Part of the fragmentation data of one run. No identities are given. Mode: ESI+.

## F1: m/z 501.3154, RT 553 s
BEGIN PEAKS
95.0890:5
101.0263:5
109.0639:4
121.0658:5
123.0415:9
134.9805:4
177.0883:4
179.1025:9
181.0861:7
183.0568:6
224.1005:6
237.1060:11
253.1148:5
255.1396:4
255.2357:3
283.1046:4
307.9653:4
318.7718:3
369.3162:4
381.2186:4
397.2200:3
425.3005:4
444.2310:4
499.3604:5
501.3156:100
END PEAKS

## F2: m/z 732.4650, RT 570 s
BEGIN PEAKS
135.0389:7
135.0817:9
137.0576:10
139.0747:8
151.1487:10
165.0510:7
175.1333:8
184.0715:9
195.1014:18
209.0831:8
237.1035:10
255.1249:8
260.1555:9
283.2614:10
306.1728:36
307.1519:9
311.1550:9
351.1689:9
369.1894:8
383.1942:12
403.1844:11
405.2495:9
409.1817:11
429.2068:12
491.2705:9
501.3110:8
672.4545:7
732.4675:100
END PEAKS

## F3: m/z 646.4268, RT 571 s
BEGIN PEAKS
109.0694:4
123.0429:5
137.0557:8
179.0682:6
183.0659:4
193.0816:6
197.0747:8
197.1211:4
209.0779:5
225.1152:4
234.1523:13
235.1505:7
262.1382:12
264.2788:4
280.1541:12
329.1575:7
335.2141:5
338.1869:4
341.1537:7
385.1722:5
387.1936:6
445.3602:6
534.3019:16
586.4052:18
587.3940:4
643.3323:4
644.4094:6
646.4264:100
END PEAKS

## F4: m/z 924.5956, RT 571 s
BEGIN PEAKS
97.0665:4
131.0850:4
136.0373:4
151.1143:4
181.0816:9
192.1304:3
233.1723:4
237.1482:6
261.0696:4
337.2673:6
345.1736:4
383.1670:6
384.1624:4
385.1766:11
387.1983:5
397.1754:7
399.1894:5
429.2147:4
430.1793:6
445.2468:4
447.2339:4
481.2639:4
607.2617:5
646.4261:4
909.5542:4
922.0202:31
923.0082:14
924.6010:100
END PEAKS

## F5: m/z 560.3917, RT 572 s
BEGIN PEAKS
123.0385:7
138.0678:4
153.0572:4
165.0523:7
175.0732:4
177.0873:18
179.0580:4
181.0784:4
181.1224:14
197.0801:12
207.1362:8
211.0971:5
236.1259:14
239.0942:4
276.1246:5
295.1146:5
336.1323:10
391.2053:5
448.2664:40
449.2757:4
450.2670:4
497.4107:5
500.3731:10
501.3885:6
502.3862:4
557.4141:4
558.3768:8
560.3894:100
END PEAKS

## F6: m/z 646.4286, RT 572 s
BEGIN PEAKS
123.0428:7
179.0676:5
181.0840:8
182.0835:5
189.1309:5
193.0820:9
197.0812:8
207.1429:5
209.0789:6
234.1482:13
235.1493:6
251.1266:12
262.1406:22
280.1519:16
281.1570:15
305.1338:5
323.1527:5
329.1705:5
341.1583:7
362.1512:8
363.1542:7
474.2746:9
534.3091:8
535.3100:7
586.4084:30
643.4448:5
644.3925:6
646.4320:100
END PEAKS

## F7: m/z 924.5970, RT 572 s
BEGIN PEAKS
123.0434:8
123.1194:5
140.0078:5
191.0651:5
195.0984:4
197.0811:7
235.0966:4
237.1142:4
246.0876:5
248.1638:6
279.1136:5
325.1668:5
337.2758:7
359.0182:4
391.2773:5
412.1523:4
413.1758:5
471.2323:5
493.3159:7
560.4020:7
561.4062:4
565.3792:6
730.4190:5
921.6050:7
922.0117:34
922.9905:8
923.0565:5
924.5912:100
END PEAKS

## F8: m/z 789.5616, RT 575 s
BEGIN PEAKS
115.0742:8
119.0860:6
136.0488:6
180.0236:6
181.0841:9
184.0737:27
193.0847:7
195.0618:6
195.1064:11
197.0760:15
209.0721:7
211.0514:6
211.0927:8
247.1990:8
251.1190:6
291.1224:7
293.0841:6
318.9891:8
341.1578:10
354.1609:6
357.2761:10
383.2460:6
399.2015:7
419.2359:6
439.2301:6
485.2462:6
561.3860:12
789.5653:100
END PEAKS

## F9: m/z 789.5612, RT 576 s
BEGIN PEAKS
123.0415:13
133.0998:6
137.0543:12
177.0842:6
181.0827:10
184.0731:50
185.0794:7
197.0802:10
201.1590:7
209.0853:7
222.0839:6
269.1444:6
277.1392:10
335.1975:6
339.1483:7
341.1596:7
357.2748:8
358.2793:11
379.1693:7
407.2027:10
425.2189:7
459.3261:6
460.2224:7
473.2359:7
517.2595:8
786.5496:6
787.4966:10
789.5577:100
END PEAKS

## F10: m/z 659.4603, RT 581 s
BEGIN PEAKS
95.0840:8
99.0839:8
137.0616:8
181.0835:7
197.0732:8
223.0929:9
235.1277:9
237.1088:10
253.0977:12
267.1227:11
269.1490:10
269.1668:9
280.1732:8
293.1641:8
313.1645:8
323.1413:8
329.1535:10
334.1236:14
353.2110:12
355.2214:9
399.2190:9
417.2714:24
547.3206:14
577.4487:7
599.4384:22
600.4457:8
657.5119:7
659.4551:100
END PEAKS

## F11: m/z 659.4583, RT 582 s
BEGIN PEAKS
121.0606:7
123.0382:8
139.0726:7
165.0841:7
181.0858:11
197.0843:11
255.1147:9
267.1160:30
267.1481:16
268.1270:7
269.1337:15
271.1085:7
333.1316:14
334.1346:9
335.2119:7
341.1549:9
353.1559:7
353.2064:11
385.1844:7
413.2595:8
417.2713:21
465.3289:10
487.3102:9
547.3298:11
577.4523:7
599.4330:17
603.3894:7
659.4578:100
END PEAKS

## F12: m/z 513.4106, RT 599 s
BEGIN PEAKS
111.0571:5
123.0419:25
137.0586:14
141.0928:5
150.0655:5
181.0844:16
193.0852:9
195.1111:5
198.0804:6
207.1037:8
249.1080:9
255.1170:10
266.1770:5
267.1160:10
268.1245:5
279.1619:5
293.1745:7
295.1560:6
307.1500:5
311.1532:5
313.1621:6
337.1283:5
341.2831:7
347.1469:5
379.2148:5
449.1879:6
451.2499:5
513.4109:100
END PEAKS

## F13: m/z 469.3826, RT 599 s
BEGIN PEAKS
108.0545:6
121.0655:7
123.0406:10
123.0783:5
137.0569:7
149.1339:9
179.1082:6
181.1960:6
193.0812:6
195.0622:7
195.0979:9
196.9877:6
209.0731:21
221.1040:6
235.1242:7
235.1624:6
237.1033:7
239.0873:9
251.1306:6
253.1406:8
265.1000:8
267.1234:11
279.1528:7
280.1281:9
281.1180:7
283.1205:8
321.1658:11
469.3840:100
END PEAKS

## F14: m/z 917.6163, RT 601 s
BEGIN PEAKS
259.1697:11
415.1747:64
416.1782:28
417.1865:7
471.2374:85
472.2392:16
527.3039:100
528.3091:19
529.3075:9
563.2306:26
581.2371:72
582.2359:22
583.3651:14
619.2972:23
637.3079:36
638.3070:16
639.4249:7
675.3571:32
676.3508:8
677.3591:10
693.3572:23
693.4179:7
694.3552:13
731.4258:15
732.4243:12
749.4299:14
751.4210:6
843.5516:6
END PEAKS

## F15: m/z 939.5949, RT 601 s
BEGIN PEAKS
175.1487:3
180.1085:4
219.1769:6
259.1812:4
265.1795:3
285.1318:3
409.1847:5
412.1199:3
415.1654:4
416.1731:4
471.2369:4
472.2380:4
473.2315:4
485.2670:3
519.2531:3
527.3063:4
528.3115:5
563.2320:5
583.2474:5
584.3605:5
620.3060:4
638.2869:5
676.3530:3
693.4022:4
695.3778:5
749.4285:4
750.4483:6
939.5986:100
END PEAKS

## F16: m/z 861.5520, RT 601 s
BEGIN PEAKS
149.0626:5
293.1461:4
293.1794:5
329.1515:5
415.1746:100
416.1812:22
471.2359:68
472.2367:19
473.2477:6
527.2974:88
528.3037:28
563.2308:22
564.2424:9
581.2406:28
582.2405:8
583.2501:6
583.3769:8
619.2891:34
620.3101:9
637.3062:7
638.3187:6
675.3436:18
676.3559:5
693.3577:10
731.4158:17
732.4214:6
787.4967:4
861.5447:7
END PEAKS

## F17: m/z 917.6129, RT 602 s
BEGIN PEAKS
205.1221:5
219.1694:7
259.1645:5
415.1724:76
416.1779:19
471.2368:99
472.2393:32
527.2991:100
528.3016:42
563.2256:21
564.2283:7
581.2343:58
582.2391:23
583.3606:9
584.3618:7
619.2870:17
620.2899:9
637.3008:43
638.2996:13
639.3068:7
639.4271:6
675.3488:21
676.3502:12
693.3641:20
694.3676:8
731.4148:20
732.4101:10
750.4217:7
END PEAKS

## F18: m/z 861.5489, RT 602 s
BEGIN PEAKS
219.1712:10
267.1183:4
323.1866:4
415.1759:100
416.1808:28
417.1905:6
471.2364:60
472.2362:23
527.2994:83
528.3043:25
529.3008:5
563.2300:19
564.2265:12
581.2355:33
582.2449:17
583.3604:9
619.2956:10
620.2888:6
621.2958:4
637.2962:15
638.2913:5
675.3514:20
676.3616:9
693.3862:10
694.3668:6
731.4146:17
732.4172:8
861.5550:5
END PEAKS

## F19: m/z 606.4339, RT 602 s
BEGIN PEAKS
123.0809:4
147.1175:5
165.0508:5
173.1238:5
181.0874:5
193.0598:5
199.1099:4
216.1364:8
217.1256:6
230.1535:5
235.1288:9
258.1449:10
262.1455:6
276.1562:46
277.1599:10
280.1577:6
281.1301:5
286.1369:5
298.1679:4
304.1487:16
322.1620:100
323.1637:14
349.1684:4
388.2750:12
434.2885:32
435.2871:6
546.4088:9
606.4307:28
END PEAKS

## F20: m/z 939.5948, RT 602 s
BEGIN PEAKS
127.0790:3
195.0948:2
195.1362:2
219.1735:3
375.2022:2
387.2578:2
416.1803:3
471.2432:2
472.2348:6
481.2578:2
511.2428:3
527.2843:6
528.2545:2
528.3023:5
579.3641:3
581.2410:4
620.2869:3
638.3047:3
640.4347:3
675.3545:2
694.3651:3
732.4113:3
806.4797:3
918.5553:2
936.6610:3
939.5913:100
END PEAKS

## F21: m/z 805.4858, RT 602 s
BEGIN PEAKS
110.0711:10
149.0565:8
163.1129:14
180.1507:7
205.1170:8
219.0995:15
221.1158:9
233.1704:11
267.1267:16
309.1369:8
323.1832:12
415.1737:100
416.1756:24
417.2048:9
427.2209:9
433.2101:9
447.2938:10
471.2396:71
472.2372:23
527.3027:60
528.2975:21
563.2242:19
581.2387:10
582.2319:9
619.2878:15
643.4694:10
675.3568:10
731.4312:10
END PEAKS

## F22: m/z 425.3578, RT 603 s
BEGIN PEAKS
109.0996:9
122.0707:9
123.0411:7
125.0858:5
135.0430:6
137.0596:7
137.0881:5
143.0787:5
146.1038:6
181.0517:7
183.0641:6
184.0630:5
193.0807:6
193.1144:8
209.0767:9
211.0574:6
220.1074:5
227.1712:5
237.1030:6
239.0851:8
249.1111:5
265.0999:6
281.1400:6
293.1352:16
317.1955:10
361.2747:8
364.2184:6
425.3545:100
END PEAKS

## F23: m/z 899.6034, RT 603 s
BEGIN PEAKS
137.0956:5
141.0882:5
149.0749:5
175.1264:5
212.0979:5
219.1730:44
220.1768:6
237.1014:5
250.1107:7
253.1019:6
258.1124:6
266.1749:4
295.1071:4
297.1650:5
329.1634:9
412.2285:5
459.2226:5
507.2083:6
515.2459:6
899.6000:100
END PEAKS

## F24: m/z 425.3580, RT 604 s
BEGIN PEAKS
95.0925:6
101.0598:6
107.0105:6
109.1014:9
111.0437:10
111.0774:8
119.0905:9
121.0634:6
137.0966:8
137.1324:6
139.1119:6
177.0919:6
181.0839:21
183.0432:7
183.0629:7
193.0820:7
209.0743:8
221.1116:12
223.0931:14
237.1082:10
237.1387:7
250.1225:6
279.1141:6
279.1427:6
293.1670:6
406.2278:7
423.1952:14
425.3591:100
END PEAKS

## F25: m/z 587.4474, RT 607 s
BEGIN PEAKS
121.0629:4
137.0545:8
177.0862:100
178.0869:10
179.0673:4
181.0835:9
183.0646:5
193.0457:6
193.0795:9
193.1197:24
194.1245:4
209.0786:6
211.0610:5
221.1170:9
231.0529:4
235.1291:9
237.1411:4
253.0972:4
263.1620:4
267.1299:4
281.1711:10
309.2038:5
310.1998:4
329.1651:4
337.2328:14
347.2192:4
435.2917:4
585.4774:10
END PEAKS

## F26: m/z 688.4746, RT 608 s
BEGIN PEAKS
123.0374:11
137.0596:24
195.0958:9
196.1012:11
197.0766:23
207.1077:9
209.0787:17
211.0955:9
215.1289:9
223.0895:20
241.1045:9
251.0904:23
251.1266:12
255.1191:9
267.1205:14
279.1160:9
309.1682:9
325.1530:16
329.1559:12
336.2194:10
367.1801:9
381.1723:14
385.1832:15
426.2214:11
576.3557:22
629.4631:10
686.4602:18
688.4747:100
END PEAKS

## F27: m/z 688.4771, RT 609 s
BEGIN PEAKS
157.1230:12
163.0784:9
181.0459:9
183.0582:9
193.0853:14
193.1205:9
197.0755:10
209.0765:10
239.0867:11
249.1068:12
255.1200:11
279.1568:11
290.1297:9
308.1537:34
327.1765:12
329.1575:19
341.1650:13
343.1682:12
363.1798:9
369.1881:9
576.3505:10
577.3550:9
626.4435:9
628.4564:26
629.4501:10
686.4690:14
686.5620:13
688.4738:100
END PEAKS

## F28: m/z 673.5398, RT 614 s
BEGIN PEAKS
107.0829:5
121.1006:7
123.0816:6
123.1181:5
149.1331:8
151.0732:6
181.0755:5
183.0567:5
187.1475:6
193.1210:8
227.1490:6
227.1822:5
233.1812:8
245.1528:15
247.2411:7
251.0860:6
253.0998:5
263.2378:9
279.2253:8
297.2176:6
309.2523:44
310.2579:10
311.2670:6
337.2491:31
355.2617:100
356.2609:41
357.2754:22
387.1954:5
END PEAKS

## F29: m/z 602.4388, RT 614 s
BEGIN PEAKS
123.0398:7
139.1135:4
151.1089:7
155.1045:4
163.0739:6
165.0507:8
179.0699:5
181.0820:5
207.1028:8
221.0842:4
244.0953:5
261.0759:5
263.1128:4
294.1313:5
297.2807:4
313.1619:5
327.1873:4
329.1570:5
338.2469:4
378.1887:5
421.1817:4
488.3021:10
489.2945:4
490.3079:21
491.3168:15
555.4669:4
600.4248:30
602.4316:100
END PEAKS

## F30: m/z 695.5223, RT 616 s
BEGIN PEAKS
121.1022:10
123.0390:10
179.0659:7
191.0656:10
195.0985:6
197.0782:9
208.0715:6
223.0971:14
234.0878:7
237.1158:6
251.1207:7
253.1009:9
267.1175:9
279.1511:8
281.1341:7
283.1184:7
307.2293:7
335.1721:7
339.1441:7
341.2863:6
353.1557:7
383.1703:8
391.1688:9
395.2423:7
397.1858:9
463.2707:7
693.5062:11
695.5210:100
END PEAKS

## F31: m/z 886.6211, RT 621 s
BEGIN PEAKS
101.0606:6
118.0908:6
125.1330:5
139.1150:4
176.1324:5
207.1026:7
207.1280:7
211.0882:9
235.0368:5
253.0943:5
303.2394:6
323.1662:5
323.2734:5
341.2721:9
353.1696:5
357.2712:17
397.1906:6
409.3146:5
419.1854:6
464.2241:6
473.2553:5
492.2963:5
494.3277:100
495.3291:20
496.3398:11
500.2337:6
572.2910:5
850.5775:5
END PEAKS

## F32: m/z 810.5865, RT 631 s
BEGIN PEAKS
97.0637:4
123.0398:5
125.0978:6
147.1210:4
153.1247:4
161.1359:6
168.0827:4
183.0606:4
184.0816:5
193.0835:5
207.0629:4
215.1745:11
236.0903:14
244.1890:5
251.1245:5
257.1873:5
321.2583:8
339.2698:18
340.2713:5
343.1830:10
382.2023:7
397.2246:5
451.2255:6
492.3097:100
493.3152:59
494.3252:11
510.3236:8
511.2389:4
END PEAKS

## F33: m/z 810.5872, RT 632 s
BEGIN PEAKS
109.0962:3
115.0791:3
137.0585:3
177.1201:3
201.1671:5
203.1423:2
215.1802:6
216.1754:3
225.1612:3
227.1924:4
229.1638:3
236.0907:6
295.2374:3
301.1543:4
321.2543:6
329.1479:3
330.1700:5
339.2682:29
340.2718:8
368.1751:2
369.1915:2
382.2050:3
384.2203:3
492.3083:100
493.3112:45
494.3141:8
510.3191:12
511.3359:2
END PEAKS

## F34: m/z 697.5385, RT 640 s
BEGIN PEAKS
137.0590:5
175.1323:5
193.0845:5
195.1002:6
208.1024:5
211.0890:7
223.0918:5
235.1249:8
237.1077:6
239.0891:5
251.0585:5
253.0958:6
253.1497:6
267.1176:5
277.1298:7
321.1669:6
321.2412:6
323.2512:11
329.1620:6
339.1336:8
339.1687:5
341.1585:12
365.1935:5
413.2209:6
439.1986:5
576.3715:5
695.5314:17
697.5386:100
END PEAKS

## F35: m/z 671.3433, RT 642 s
BEGIN PEAKS
123.0443:9
135.1150:7
149.1308:13
167.1388:7
175.1510:9
177.0875:8
181.0844:13
193.0795:7
201.1664:6
206.1237:5
215.1770:9
229.1927:10
237.1074:7
239.0838:6
247.1725:13
265.2455:9
267.1244:7
275.1921:7
283.2547:7
289.2263:6
299.2565:8
311.2731:11
323.1429:8
329.1616:6
339.2658:17
353.1985:6
357.2772:100
369.1808:9
END PEAKS

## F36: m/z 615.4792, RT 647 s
BEGIN PEAKS
98.0702:4
124.0832:6
150.0753:4
151.0747:9
153.0549:5
165.0544:4
177.0532:5
177.0872:100
178.0879:12
179.1071:5
193.1185:41
194.1214:5
209.0769:4
211.0992:4
235.1339:4
239.0860:4
241.0627:8
255.1165:7
297.1340:6
309.1660:4
309.1980:16
311.1895:5
337.2324:17
338.2431:6
369.1850:4
409.2976:5
469.3449:18
497.3675:8
END PEAKS

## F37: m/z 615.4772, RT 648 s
BEGIN PEAKS
137.0581:4
177.0872:100
179.1044:4
181.0765:6
193.1183:32
194.1168:8
195.0636:5
209.0781:4
223.0633:9
223.0918:4
237.1068:4
249.1548:4
255.1207:7
263.2191:4
271.1165:5
295.1452:5
305.1364:5
309.1671:5
309.2003:11
311.1446:5
325.1641:5
329.1575:9
337.1249:5
337.2316:19
370.1945:4
381.2610:5
469.3429:8
470.3504:5
END PEAKS

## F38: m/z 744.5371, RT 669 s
BEGIN PEAKS
138.0698:6
179.0679:8
183.0576:11
205.1175:8
223.0952:13
243.0654:7
251.0846:9
251.1223:9
253.0958:7
268.1184:8
295.1451:6
310.1717:8
313.1593:10
337.1233:6
341.1448:9
344.1562:7
381.1827:8
383.1886:11
387.1920:9
403.1918:11
423.1907:7
439.1867:8
571.2640:6
572.3804:11
684.5079:7
738.4941:6
742.5206:16
744.5347:100
END PEAKS

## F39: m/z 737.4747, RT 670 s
BEGIN PEAKS
101.0837:6
124.0492:6
137.0547:7
163.0743:7
181.0783:6
193.0858:8
197.0779:7
207.1059:6
237.0957:6
251.1223:6
267.1247:6
269.1313:7
277.1426:6
294.1375:7
307.1557:7
308.1443:9
321.1672:6
323.1458:6
351.1355:6
365.1967:8
381.1589:6
437.2350:7
449.2909:8
473.2885:6
490.2274:6
735.4607:6
735.5436:6
737.4709:100
END PEAKS

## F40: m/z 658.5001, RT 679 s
BEGIN PEAKS
137.0616:6
177.1017:6
179.1074:7
197.0759:9
205.0476:7
207.1012:6
210.0799:9
221.1146:7
223.0956:6
237.1099:7
253.1411:7
255.1200:15
263.1173:7
277.1469:6
313.1561:6
317.2121:7
321.1626:6
325.1724:8
329.1539:13
341.1476:8
349.1556:7
369.1980:6
434.2544:6
544.3603:20
546.3730:19
547.3835:7
656.4787:54
658.4993:100
END PEAKS

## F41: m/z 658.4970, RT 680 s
BEGIN PEAKS
95.0875:6
106.0450:7
137.0547:10
165.0891:7
181.0852:15
195.0982:4
209.0779:8
221.1639:5
227.0906:8
239.0903:6
253.0975:6
265.0988:5
295.1461:6
299.1078:5
307.1676:5
323.1383:6
329.1532:8
370.2328:5
389.2492:4
432.2343:12
433.2338:5
434.2386:5
544.3556:10
545.3607:8
546.3660:31
547.3611:4
656.4827:28
658.4990:100
END PEAKS

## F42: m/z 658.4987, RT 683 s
BEGIN PEAKS
138.0619:2
163.0749:2
165.0531:3
179.0670:4
183.0637:4
195.0944:3
197.0733:7
223.0970:5
225.0771:2
237.1072:2
271.1218:3
289.1769:3
295.1550:3
296.1600:2
307.1534:2
308.2518:2
329.1553:7
335.1760:3
341.1612:5
343.1699:3
399.1902:2
416.2381:3
434.2361:6
545.3577:2
546.3696:24
547.3737:7
656.4878:5
658.4993:100
END PEAKS

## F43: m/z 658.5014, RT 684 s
BEGIN PEAKS
97.1030:3
123.0423:8
137.0585:7
164.0801:3
174.1124:3
187.1371:3
193.0843:3
195.0962:5
197.0788:8
209.0913:4
221.1182:5
222.1167:3
223.0945:4
245.1364:3
281.0953:4
311.1333:3
313.1648:4
323.1367:5
341.1575:3
344.1743:4
357.1526:5
385.1805:4
434.2500:7
546.3707:23
547.3764:3
656.4847:6
656.5660:4
658.4971:100
END PEAKS

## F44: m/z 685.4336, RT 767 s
BEGIN PEAKS
123.0396:8
137.0571:11
151.1157:7
181.0871:10
183.0647:11
193.0867:12
195.0905:8
209.0773:9
211.0975:20
223.0913:12
237.1089:8
251.0942:11
253.1052:11
255.0780:8
255.1219:16
256.1251:9
266.1171:7
269.1313:14
295.1531:8
311.1445:12
321.1645:11
323.1435:10
333.1569:7
367.1756:14
379.2098:7
381.1824:12
426.2169:7
685.4326:100
END PEAKS

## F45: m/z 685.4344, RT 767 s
BEGIN PEAKS
123.0409:15
137.0578:4
177.0885:4
181.0768:5
191.0639:4
193.0822:5
197.0788:7
209.0757:7
211.0879:5
237.1084:9
251.0956:4
253.1025:6
267.1164:8
281.1393:5
283.1200:4
309.1570:4
323.1400:4
327.1344:9
341.1527:5
344.1735:4
349.2170:4
353.1870:4
365.1864:4
367.1720:4
381.1922:6
383.2030:4
683.4388:5
685.4359:100
END PEAKS

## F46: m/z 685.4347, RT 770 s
BEGIN PEAKS
123.0420:1
137.0551:1
181.0871:1
193.0898:1
195.0972:1
197.0742:1
198.9943:1
203.0297:1
215.0250:1
219.1496:1
223.0913:1
235.1357:1
237.1096:1
239.0825:1
253.1000:2
255.1210:1
267.0789:1
277.1412:1
279.1136:1
293.1678:1
313.1601:1
329.1559:1
341.1511:1
355.1871:1
395.1872:1
442.2559:1
552.3457:1
685.4359:100
END PEAKS

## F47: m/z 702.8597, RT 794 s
BEGIN PEAKS
158.9613:16
159.9677:5
184.0756:5
197.0699:3
198.9483:4
226.9479:100
283.1087:4
288.0763:4
294.9388:7
295.9304:3
301.9047:5
361.1006:4
362.9221:18
385.1372:3
429.2050:3
430.9038:8
430.9920:4
END PEAKS

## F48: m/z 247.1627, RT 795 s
BEGIN PEAKS
77.0362:4
83.0610:4
96.0764:4
107.0590:24
119.0588:3
124.0851:100
132.0796:4
147.0877:3
148.0871:34
149.0794:3
163.0832:5
165.1086:7
171.0979:4
174.0992:4
181.0745:4
189.1012:3
END PEAKS

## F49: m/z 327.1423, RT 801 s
BEGIN PEAKS
76.9354:5
84.9627:6
112.8753:5
131.9783:6
141.9665:7
144.8604:5
172.8618:34
180.8845:14
190.8766:15
193.9960:5
197.8994:5
198.9047:6
201.0039:5
201.9021:5
202.8702:9
208.8807:7
214.0251:4
214.8999:5
215.9012:6
224.8938:11
226.8920:100
230.1420:6
232.8985:5
235.8855:5
242.8288:5
267.8906:5
282.8839:10
END PEAKS

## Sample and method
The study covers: Homo sapiens, Bacteria
Acquired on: Orbitrap Fusion
Preparation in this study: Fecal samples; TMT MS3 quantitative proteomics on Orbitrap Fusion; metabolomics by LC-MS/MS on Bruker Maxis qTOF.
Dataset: UC Severity Multiomics MSV000082094
